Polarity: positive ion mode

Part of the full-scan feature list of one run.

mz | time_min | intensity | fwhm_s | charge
186.973 | 0.22 | 9.5e1 | 34 | -
139.988 | 0.29 | 3.9e1 | 18 | -
281.051 | 0.37 | 2.0e1 | 7 | -
142.995 | 0.39 | 3.4e1 | 18 | -
297.086 | 0.51 | 2.2e1 | 12 | -
137.968 | 0.54 | 2.2e1 | 13 | -
145.956 | 0.60 | 1.3e2 | 36 | 1
139.991 | 0.61 | 4.4e1 | 26 | -
130.967 | 0.71 | 5.5e1 | 5 | -
214.915 | 0.73 | 9.9e2 | 6 | -
458.857 | 0.73 | 8.2e2 | 4 | 1
474.835 | 0.73 | 6.9e2 | 4 | -
198.939 | 0.73 | 6.4e2 | 5 | 1
110.007 | 0.73 | 5.3e2 | 6 | -
125.986 | 0.73 | 4.4e2 | 5 | -
588.815 | 0.73 | 4.2e2 | 4 | -
442.882 | 0.73 | 3.0e2 | 5 | 1
328.900 | 0.73 | 2.9e2 | 5 | -
572.839 | 0.73 | 2.8e2 | 4 | 1
146.165 | 0.73 | 2.4e2 | 7 | 1
111.012 | 0.73 | 1.4e2 | 5 | -
112.008 | 0.73 | 1.3e2 | 5 | -
182.965 | 0.73 | 1.2e2 | 5 | -
718.772 | 0.73 | 1.2e2 | 4 | 1
702.793 | 0.73 | 1.1e2 | 4 | -
223.991 | 0.73 | 1.1e2 | 6 | -
414.882 | 0.73 | 8.8e1 | 4 | -
704.795 | 0.73 | 7.5e1 | 4 | -
215.925 | 0.73 | 6.5e1 | 4 | -
330.900 | 0.73 | 5.9e1 | 4 | -
114.990 | 0.73 | 5.7e1 | 4 | -
128.022 | 0.73 | 5.5e1 | 5 | -
662.787 | 0.73 | 5.3e1 | 4 | -
575.827 | 0.73 | 5.0e1 | 4 | -
653.785 | 0.73 | 4.7e1 | 6 | -
225.991 | 0.73 | 3.4e1 | 4 | -
476.843 | 0.75 | 7.2e1 | 6 | -
346.886 | 0.75 | 4.6e1 | 5 | -
762.760 | 0.75 | 4.3e1 | 4 | -
131.131 | 0.77 | 4.9e1 | 6 | -
